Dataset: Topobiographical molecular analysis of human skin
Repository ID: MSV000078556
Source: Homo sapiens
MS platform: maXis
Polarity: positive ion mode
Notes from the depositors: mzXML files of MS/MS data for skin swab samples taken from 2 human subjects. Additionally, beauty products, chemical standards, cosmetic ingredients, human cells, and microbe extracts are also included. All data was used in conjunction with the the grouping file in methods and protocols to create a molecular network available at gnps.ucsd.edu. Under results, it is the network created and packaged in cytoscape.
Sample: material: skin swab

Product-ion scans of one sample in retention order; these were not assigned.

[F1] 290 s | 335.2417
High, over 50%: 333.200 | Mid, 15 to 50%: 95.085 123.112 129.071 137.098 138.062 143.106 145.097 149.062 150.061 151.010 153.089 183.110 199.163 208.137 221.081 223.092 280.188 281.247 295.055 317.205 319.201

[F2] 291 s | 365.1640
High, over 50%: 100.991 109.067 113.063 115.059 194.125 195.053 211.195 217.099 243.098 248.113 251.091 259.094 281.141 287.241 295.201 323.132 325.071 329.205 336.153 345.247 363.175 363.208

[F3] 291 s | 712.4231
High, over 50%: 155.071 433.206 | Mid, 15 to 50%: 111.045 129.093 157.086 173.082 201.113 217.107 261.136 263.149 373.180 391.199 417.208 434.214 479.250 589.277 649.303 695.348 696.349 | Low, up to 15%: 264.160 480.251 650.303

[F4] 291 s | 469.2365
High, over 50%: 261.107 409.186 410.186 | Mid, 15 to 50%: 101.059 105.072 117.069 118.906 143.107 165.128 183.175 195.098 196.119 209.148 231.096 239.135 279.127 338.099 341.169 381.241 399.261 467.184 467.266

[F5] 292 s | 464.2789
High, over 50%: 147.118 387.202 | Mid, 15 to 50%: 119.086 148.122 207.139 327.182 | Low, up to 15%: 86.123 106.075 122.078 124.997 146.110 153.131 160.831 166.131 178.998 193.162 203.029 267.162 346.173 388.217 389.196 461.277

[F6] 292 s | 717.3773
High, over 50%: 105.032 105.072 131.085 169.091 189.127 211.137 219.143 237.110 351.191 367.149 372.702 432.247 438.259 476.297 546.276 550.452 561.277 575.006 596.351 609.769 626.368 701.371

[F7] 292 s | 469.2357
High, over 50%: 119.086 261.110 409.187 467.210 467.258 | Mid, 15 to 50%: 95.082 103.062 111.080 111.945 117.066 141.125 155.034 169.104 199.059 229.078 233.037 252.160 280.075 303.083 307.189 326.662 367.259

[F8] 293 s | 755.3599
High, over 50%: 131.088 195.115 209.128 253.160 272.165 455.193 | Mid, 15 to 50%: 133.099 150.853 169.089 186.103 197.103 207.135 261.146 292.145 335.187 389.237 390.887 516.662 607.851 623.848 657.601 752.430

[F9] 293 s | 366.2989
High, over 50%: 110.069 | Mid, 15 to 50%: 93.041 105.072 147.044 155.073 156.076 156.167 157.081 158.111 168.110 170.989 177.162 201.110 221.113 266.241 297.231 316.929 320.265 331.185 331.229 349.238 351.251

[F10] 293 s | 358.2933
High, over 50%: 159.076 163.075 341.243 | Mid, 15 to 50%: 105.034 | Low, up to 15%: 113.070 115.086 145.037 147.116 155.110 160.078 160.995 164.078 176.103 183.173 200.200 231.053 234.162 279.124 297.208 305.205 323.228 342.250

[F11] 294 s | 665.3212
High, over 50%: 281.174 337.111 365.138 407.228 468.234 489.276 663.331 663.397 | Mid, 15 to 50%: 91.050 111.080 187.122 206.077 255.175 351.183 369.175 382.329 391.233 435.215 467.967 620.391 648.587 649.311

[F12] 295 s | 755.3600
High, over 50%: 117.068 167.086 195.118 455.203 | Mid, 15 to 50%: 119.084 130.079 131.085 196.127 237.148 250.147 253.160 254.163 375.184 393.158 395.184 411.072 430.249 434.230 503.077 515.222 609.352 615.269

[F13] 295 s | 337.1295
High, over 50%: 335.217 | Mid, 15 to 50%: 80.065 107.054 127.154 149.091 155.145 157.083 165.018 169.094 187.073 209.154 214.875 227.177 258.099 262.098 274.233 290.191 295.084 301.185 321.170 334.216 334.718

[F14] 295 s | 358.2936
High, over 50%: 163.077 | Mid, 15 to 50%: 105.033 181.122 | Low, up to 15%: 105.002 106.034 135.083 139.075 147.116 159.077 164.083 173.057 189.113 199.135 205.128 213.188 217.961 224.092 237.150 244.105 267.124 327.122 356.279

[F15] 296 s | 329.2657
High, over 50%: 130.049 149.060 | Mid, 15 to 50%: 105.034 129.067 131.055 147.076 | Low, up to 15%: 101.069 109.105 132.052 133.102 148.077 151.111 169.121 183.174 200.203 201.201 219.134 227.096 239.027 275.197 277.211 327.202

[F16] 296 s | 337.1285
High, over 50%: 335.215 | Mid, 15 to 50%: 91.057 123.081 136.078 137.060 161.128 164.085 176.068 177.164 195.101 201.014 211.097 239.975 258.131 263.197 277.216 285.095 295.055 297.203 302.181 317.212 335.182

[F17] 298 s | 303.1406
High, over 50%: 149.060 163.074 243.098 259.210 | Mid, 15 to 50%: 105.034 111.038 113.060 125.059 134.105 143.035 143.073 159.110 206.894 225.099 244.882 248.179 254.131 255.210 267.149 267.197 268.168 273.114

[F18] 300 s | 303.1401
High, over 50%: 94.070 112.970 113.057 147.082 151.045 168.146 176.100 183.140 187.171 189.126 198.871 205.119 210.081 232.118 236.247 245.150 259.209 264.893 277.091 282.139 287.205 301.214

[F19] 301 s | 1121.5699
High, over 50%: 110.977 151.078 155.081 165.083 291.170 372.183 446.186 463.230 562.276 563.653 948.347 996.917 1026.922 1101.472 1117.539 | Mid, 15 to 50%: 105.068 195.096 203.101 209.134 229.156 564.343 916.768

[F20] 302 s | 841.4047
High, over 50%: 105.073 117.069 127.073 129.068 141.070 149.095 158.096 199.157 221.131 265.149 267.157 279.176 291.191 303.184 310.698 421.195 422.204 440.276 595.657 623.962 630.995 839.427

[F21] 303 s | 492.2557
High, over 50%: 149.061 | Mid, 15 to 50%: 105.033 117.091 193.085 341.101 342.107 | Low, up to 15%: 106.039 149.025 150.062 163.078 183.140 194.088 211.140 265.106 266.110 309.130 321.165 334.098 393.154 399.145 475.204 489.676

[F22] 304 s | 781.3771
High, over 50%: 107.048 116.064 137.132 143.104 150.102 157.102 171.085 201.126 209.131 219.116 228.143 316.147 347.215 388.245 416.203 421.198 491.936 565.344 602.226 716.917 777.357 779.498

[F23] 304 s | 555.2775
High, over 50%: 105.070 131.086 173.132 261.106 337.098 | Mid, 15 to 50%: 107.081 117.069 127.113 139.040 144.098 197.017 211.062 233.159 234.159 235.151 245.913 291.208 293.218 317.189 375.232 420.290 503.380

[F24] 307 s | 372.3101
High, over 50%: 159.075 355.258 | Mid, 15 to 50%: 113.070 337.248 356.264 | Low, up to 15%: 109.102 114.074 123.115 185.120 237.156 261.220 288.159 299.095 311.269 325.104 339.152 342.184 353.236 354.244 356.206 357.256 372.306

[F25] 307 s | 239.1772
High, over 50%: 163.076 | Mid, 15 to 50%: 105.033 164.081 | Low, up to 15%: 104.890 106.044 109.102 121.103 133.020 133.089 151.113 155.110 194.110 199.188 215.117 217.102 219.101 220.112 221.193 237.122

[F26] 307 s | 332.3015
High, over 50%: 149.059 | Mid, 15 to 50%: 105.034 279.233 | Low, up to 15%: 104.071 106.032 137.133 147.106 150.061 153.020 159.105 177.983 181.122 191.106 207.069 210.101 217.034 221.069 233.189 275.208 295.227 314.033 314.301

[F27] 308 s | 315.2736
High, over 50%: 149.060 | Mid, 15 to 50%: 277.221 279.231 | Low, up to 15%: 105.032 106.033 115.076 127.080 150.063 166.129 181.124 181.159 185.115 197.154 220.033 237.070 255.194 263.168 267.147 278.223 293.094 298.216 300.285

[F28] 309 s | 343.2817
High, over 50%: 105.034 129.065 130.050 163.075 | Mid, 15 to 50%: 131.054 147.076 197.189 327.256 | Low, up to 15%: 135.083 135.124 149.102 155.083 164.077 188.034 189.112 212.069 214.216 267.111 306.176 308.183 309.198 326.236

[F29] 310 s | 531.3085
High, over 50%: 119.085 | Mid, 15 to 50%: 263.125 | Low, up to 15%: 98.977 111.045 120.089 133.065 135.076 146.119 183.099 243.105 245.935 250.908 261.112 264.129 279.124 355.223 364.965 386.703 397.197 411.170 434.191 477.356

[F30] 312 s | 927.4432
High, over 50%: 923.017 924.008 | Mid, 15 to 50%: 131.086 141.072 185.135 208.129 211.150 227.140 229.928 305.190 437.209 447.212 545.965 567.256 568.258 583.357 606.312 627.280 628.272 791.988 923.436 924.440

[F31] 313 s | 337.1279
High, over 50%: 335.219 | Low, up to 15%: 105.037 107.087 143.100 152.072 161.136 162.132 175.022 195.101 199.155 205.102 233.168 239.972 249.189 251.132 265.143 275.103 287.157 305.237 311.059 326.662 328.062

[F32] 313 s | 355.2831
High, over 50%: 129.067 130.050 147.076 | Mid, 15 to 50%: 191.178 209.191 226.216 | Low, up to 15%: 101.073 102.059 107.088 109.101 121.103 131.053 135.118 148.079 151.154 210.190 227.220 310.237 332.162 337.252 338.229 339.234

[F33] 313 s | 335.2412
High, over 50%: 105.035 149.058 221.113 275.202 301.242 333.205 | Mid, 15 to 50%: 110.973 111.080 140.988 143.085 150.068 151.073 151.108 179.105 192.039 193.121 261.137 263.087 283.239 305.668 316.663 319.207

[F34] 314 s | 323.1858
High, over 50%: 321.111 | Mid, 15 to 50%: 133.064 259.167 321.203 321.242 | Low, up to 15%: 107.049 115.059 118.044 151.076 160.088 161.053 167.040 171.073 176.083 177.091 185.092 217.122 238.045 243.102 246.091 260.175 281.114

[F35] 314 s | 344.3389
High, over 50%: 163.075 | Mid, 15 to 50%: 105.033 164.079 308.293 | Low, up to 15%: 106.036 138.111 141.092 147.111 151.073 159.096 178.111 205.094 209.134 214.215 279.104 291.204 291.267 296.306 302.095 324.177 325.273 335.170

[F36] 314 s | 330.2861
High, over 50%: 149.060 | Mid, 15 to 50%: 105.034 277.216 278.218 279.233 295.223 | Low, up to 15%: 122.108 123.119 125.058 133.105 137.099 147.108 150.063 151.135 173.133 177.125 195.140 211.135 248.082 249.222 259.208 293.292

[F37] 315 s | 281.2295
High, over 50%: 163.078 263.199 279.231 | Mid, 15 to 50%: 95.051 123.115 137.095 139.114 141.090 161.128 171.099 171.133 179.041 188.160 195.046 209.151 243.205 245.186 261.220 264.200 265.178 279.156 279.189

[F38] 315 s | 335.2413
High, over 50%: 149.134 150.060 150.139 151.064 174.967 215.129 217.149 260.087 | Mid, 15 to 50%: 125.133 139.991 147.039 149.061 167.101 171.101 177.127 209.097 219.966 255.989 259.196 268.054 319.205 333.172

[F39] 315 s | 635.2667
High, over 50%: 321.109 | Mid, 15 to 50%: 199.150 259.167 321.202 322.113 337.107 559.272 | Low, up to 15%: 133.070 149.095 160.986 221.137 302.993 319.186 320.197 336.160 338.106 349.204 379.798 395.195 538.146 560.285 633.369

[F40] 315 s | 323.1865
High, over 50%: 321.108 | Mid, 15 to 50%: 321.203 | Low, up to 15%: 106.069 117.073 132.047 136.120 143.090 151.076 153.089 163.144 176.080 178.095 181.122 196.055 205.156 207.206 269.081 277.072 285.277 290.187 291.197 308.295

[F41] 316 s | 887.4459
High, over 50%: 866.413 867.415 883.433 884.444 | Mid, 15 to 50%: 111.042 155.070 155.105 217.104 245.143 500.814 564.083 680.850 759.335 766.942 799.334 818.330 826.158 843.374 884.320 884.338 884.694 885.442

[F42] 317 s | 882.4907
High, over 50%: 155.070 865.408 | Mid, 15 to 50%: 111.043 156.073 173.080 217.107 866.410 | Low, up to 15%: 101.058 137.056 147.077 181.116 247.101 345.147 388.149 389.179 463.211 525.313 531.057 554.486 674.344 745.596 867.396

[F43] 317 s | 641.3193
High, over 50%: 105.070 117.069 145.103 199.150 259.164 331.185 581.245 | Mid, 15 to 50%: 134.107 155.087 157.103 168.067 191.106 281.098 335.220 336.220 394.693 401.198 472.174 483.178 508.685 521.208 635.894

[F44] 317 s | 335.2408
High, over 50%: 105.035 141.026 149.064 191.015 208.074 261.162 293.177 320.945 333.203 | Mid, 15 to 50%: 94.969 119.086 125.094 177.040 221.119 225.066 233.997 244.217 246.082 275.294 297.118 298.202 308.148

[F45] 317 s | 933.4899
High, over 50%: 931.412 | Mid, 15 to 50%: 91.059 155.066 185.096 229.069 237.083 275.165 296.289 383.134 416.073 468.789 471.073 473.199 620.371 628.365 689.297 699.325 759.346 905.418 929.411 930.384 930.471

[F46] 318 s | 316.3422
High, over 50%: 149.060 | Low, up to 15%: 105.033 106.038 106.087 107.097 130.060 150.060 163.146 186.845 192.014 215.018 245.091 257.148 261.221 271.120 273.183 276.018 276.123 279.232 285.109 301.223 305.136

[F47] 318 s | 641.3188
High, over 50%: 105.073 127.059 135.117 143.084 143.107 152.082 158.104 178.998 179.035 211.063 229.072 307.192 333.167 373.689 401.193 402.191 404.211 431.318 545.853 551.292 581.274 637.530

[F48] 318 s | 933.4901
High, over 50%: 316.320 931.409 | Mid, 15 to 50%: 105.072 133.103 137.131 143.069 203.100 279.088 297.200 311.143 312.231 315.196 480.249 591.796 629.263 654.841 700.334 751.384 871.399 929.385 929.446 930.392

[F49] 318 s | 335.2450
High, over 50%: 106.038 123.119 144.110 149.059 149.134 150.064 151.066 153.099 193.997 203.190 245.206 257.174 273.183 291.201 295.205 301.210 317.072 319.220 333.148 333.198 333.237 333.312

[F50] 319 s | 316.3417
High, over 50%: 149.059 | Mid, 15 to 50%: 105.034 150.061 | Low, up to 15%: 106.087 137.129 139.117 150.981 151.059 157.128 167.142 177.135 180.050 193.161 201.093 224.077 227.126 278.225 279.235 281.212 293.148 297.299 301.222

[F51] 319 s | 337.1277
High, over 50%: 335.217 | Low, up to 15%: 107.042 134.068 138.136 141.130 146.090 163.070 178.998 189.135 205.117 215.085 225.108 239.160 255.051 257.062 259.174 285.109 299.260 305.161 317.215 319.294 321.191

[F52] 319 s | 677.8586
High, over 50%: 337.106 365.135 | Mid, 15 to 50%: 366.138 | Low, up to 15%: 105.033 217.109 223.140 227.060 261.139 335.221 337.230 338.104 360.187 362.196 363.209 363.254 365.195 365.266 433.209 437.202 467.210 674.380 675.828

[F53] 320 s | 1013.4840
High, over 50%: 149.097 169.097 183.078 233.127 331.209 451.247 653.291 1010.452 | Mid, 15 to 50%: 120.065 123.079 141.099 146.101 157.100 159.085 160.085 179.099 217.099 237.116 243.075 358.311 609.907 773.342

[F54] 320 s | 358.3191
High, over 50%: 163.075 | Mid, 15 to 50%: 104.071 105.034 | Low, up to 15%: 105.067 109.092 121.067 122.079 123.115 124.054 131.085 133.102 135.117 135.983 141.116 164.080 177.159 195.143 278.218 312.263 325.199 340.285 343.208

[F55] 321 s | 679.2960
High, over 50%: 365.136 | Mid, 15 to 50%: 337.104 366.140 | Low, up to 15%: 99.080 149.060 165.095 167.103 173.073 217.181 251.164 265.142 294.212 334.111 338.108 345.161 365.195 367.141 386.040 495.723 521.269 580.178 676.366

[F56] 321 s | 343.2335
High, over 50%: 105.033 149.059 163.076 | Mid, 15 to 50%: 150.983 265.018 267.016 283.023 325.203 | Low, up to 15%: 106.035 132.971 151.986 152.989 164.077 168.998 209.116 226.988 227.125 268.014 269.012 284.030 285.025 293.987

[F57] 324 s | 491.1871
High, over 50%: 334.096 | Mid, 15 to 50%: 475.105 | Low, up to 15%: 105.033 149.060 160.989 197.012 249.042 267.055 335.099 371.080 372.085 389.093 476.111

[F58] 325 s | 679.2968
High, over 50%: 337.103 365.135 | Mid, 15 to 50%: 338.107 366.136 | Low, up to 15%: 105.035 162.109 163.075 186.036 224.863 266.186 279.141 308.200 335.187 335.730 339.115 341.133 347.219 364.097 436.911 564.262 667.941 677.388

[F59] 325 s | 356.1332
High, over 50%: 149.059 | Mid, 15 to 50%: 105.033 | Low, up to 15%: 95.085 115.978 123.117 143.090 149.134 159.969 163.074 192.138 208.063 277.221 285.078 286.134 303.199 303.229 309.241 323.246 338.977 340.068 349.680 353.255

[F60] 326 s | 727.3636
High, over 50%: 106.075 115.055 169.097 225.163 416.071 434.079 | Mid, 15 to 50%: 91.054 105.071 131.087 143.085 155.083 183.116 184.122 245.150 285.185 286.186 337.104 345.206 346.208 418.954 646.311 648.328

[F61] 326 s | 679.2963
High, over 50%: 365.135 | Mid, 15 to 50%: 337.104 366.138 | Low, up to 15%: 105.031 145.099 164.074 181.084 199.068 235.109 253.052 294.137 337.163 338.107 339.106 339.260 361.235 362.234 365.239 661.436 676.361 676.420 677.453

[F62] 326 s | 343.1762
High, over 50%: 163.075 | Mid, 15 to 50%: 105.034 | Low, up to 15%: 95.085 106.037 107.085 121.102 130.051 149.062 155.150 164.079 179.003 195.073 231.096 244.217 263.198 277.173 279.141 281.178 302.177 310.214 317.173 341.263

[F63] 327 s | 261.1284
High, over 50%: 97.099 149.132 171.103 201.163 215.146 225.183 228.071 259.116 | Mid, 15 to 50%: 111.080 116.053 121.104 125.098 137.131 145.028 147.118 153.091 174.092 214.188 234.025 242.186 245.165 250.052
